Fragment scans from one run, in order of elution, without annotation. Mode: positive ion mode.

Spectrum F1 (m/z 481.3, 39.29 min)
 mass/charge       height
       115.6           30
       140.5            6
       156.5           42
       192.4           60
       223.1           37
       224.1           34
       265.0           46
       283.1           31
       297.1           36
       339.3           26
       341.3           33
       405.3           29
       407.3           29
       411.3           42
       421.3           33
       425.4           42
       434.3           18
       441.3           33
       457.2           48
       477.7           23
       478.0           15
       478.2           33
       478.3           46
       479.2           39
       479.3           48
       479.3           41
       481.3           69
       481.3           82
       481.3          100

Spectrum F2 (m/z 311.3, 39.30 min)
 mass/charge       height
        51.2            5
        53.3           23
        81.2            5
       120.6           42
       121.1           35
       179.1           30
       200.9           29
       273.2           32
       309.1           46
       309.2          100
       309.2           37
       309.5           10
       309.7           15
       311.0           33
       311.2           35
       311.3           92

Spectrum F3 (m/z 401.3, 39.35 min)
 mass/charge       height
       137.1           30
       177.5           24
       184.4           26
       186.0           32
       187.1           27
       189.1           24
       228.3           18
       251.2           20
       283.3           22
       312.3           30
       316.8           30
       346.5           24
       355.2            7
       355.3           23
       375.3           27
       397.5            7
       399.3           25
       399.3           29
       399.4           25
       399.5            5
       401.3          100

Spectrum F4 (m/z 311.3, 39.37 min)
 mass/charge       height
        70.1           17
        99.6           12
       107.2            3
       205.4           13
       207.1           23
       211.0           13
       211.2           17
       226.1           14
       239.4            3
       243.6           19
       296.1           16
       296.1           14
       307.4           18
       309.1           68
       309.2           34
       309.2           17
       311.3          100
       311.3           21

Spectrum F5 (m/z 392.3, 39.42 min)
 mass/charge       height
        46.4           39
        91.7            6
       111.8            6
       149.0           45
       184.0           33
       233.2            8
       262.2          100
       263.2           38
       263.7           13
       263.7            8
       268.6           17
       290.2           37
       331.3           14
       335.3           41
       352.5           25
       353.5           21
       360.2           22
       368.8           42
       374.3           35
       389.3           36
       390.3           25
       390.3           76
       392.2           13
       392.2           21
       392.3           37
       392.3           89

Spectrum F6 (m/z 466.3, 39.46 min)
 mass/charge       height
       131.1           26
       138.4           27
       139.4           18
       155.0           20
       209.0           17
       223.1           22
       225.1           20
       226.0           31
       227.0           22
       285.0           22
       291.2           21
       294.3           36
       295.3           22
       299.1           27
       312.4           26
       313.3           28
       325.2           19
       338.6           27
       355.1           18
       364.0           21
       365.2           20
       385.0           20
       401.2           18
       401.3          100
       402.3           20
       407.2           28
       423.3           17
       425.3           22
       429.3           22
       445.2           16
       448.3           23
       452.3           20
       463.3           22
       464.3           19
       466.3           41
       466.5           21

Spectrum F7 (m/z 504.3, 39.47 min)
 mass/charge       height
        79.5           96
       135.0           91
       148.0           70
       163.0           11
       174.6           11
       229.1           68
       258.1           60
       341.3           65
       443.3           54
       460.2           54
       461.3           68
       462.3           84
       468.8           67
       473.4           72
       486.3           60
       496.2           32
       501.3           81
       501.4          100
       501.5           53
       502.1           44
       502.4           74
       502.4           58
       502.4           77
       502.5           67
       504.2           33
       504.3           82
       504.4           68
       504.4           72
       504.6           56

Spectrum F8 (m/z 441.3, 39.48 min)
 mass/charge       height
       119.1           37
       157.1           37
       173.0           53
       186.1           49
       338.2           40
       357.3           29
       376.3           16
       376.6           20
       376.6           14
       377.3           87
       377.3          100
       377.3           55
       379.1           24
       401.2           34
       410.2           37
       423.4           43
       426.3           40
       430.8           43
       434.7           23
       438.2           40
       438.3           39
       439.3           99
       439.4           36
       441.3           72
       441.3           70
       441.6           17

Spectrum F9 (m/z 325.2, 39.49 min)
 mass/charge       height
        61.9           12
        87.1            3
       118.0           15
       127.1           13
       136.7            4
       149.1           12
       165.3           13
       181.6           26
       229.0           21
       235.1           15
       236.1           20
       256.2           14
       312.1           20
       322.5           20
       323.1           16
       323.2           16
       323.2           23
       323.3           24
       325.1           21
       325.2           15
       325.2          100

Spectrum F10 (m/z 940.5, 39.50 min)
 mass/charge       height
       147.0           29
       313.2           27
       341.2           34
       371.6           27
       558.5           35
       562.3           32
       599.5           35
       605.6           28
       611.5           35
       619.5           35
       620.5           30
       621.5           82
       621.6           32
       623.5           34
       673.5           31
       745.5          100
       746.5           60
       747.5           58
       752.9           28
       760.7           39
       802.6           46
       804.5           84
       805.6           69
       806.5           47
       806.6           29
       808.5           39
       808.6           46
       808.7           30
       810.1           35
       832.5           29
       871.5           33
       872.6           38
       872.7           35
       874.6           32
       902.5           28
       918.5           30

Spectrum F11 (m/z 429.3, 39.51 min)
 mass/charge       height
        90.8            6
        96.1           12
       141.5           13
       163.0           10
       208.2           11
       216.1           14
       271.2           12
       311.3           11
       312.3           13
       318.3            6
       354.2            5
       361.3           13
       426.1            5
       426.9            9
       427.2           10
       427.3           12
       427.3           26
       427.4           12
       429.2           13
       429.3          100
       429.4            7
       429.4           12
       429.4            7

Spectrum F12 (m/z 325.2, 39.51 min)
 mass/charge       height
        83.0           16
       197.1            9
       197.1           13
       316.0            5
       322.6           17
       322.8            6
       323.1           13
       323.3           10
       325.2            8
       325.2          100
       325.6            4

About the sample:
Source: Mus musculus
MS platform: maXis
This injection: material: intestine
Dataset: Autism MIA mouse model 20140808
Accession: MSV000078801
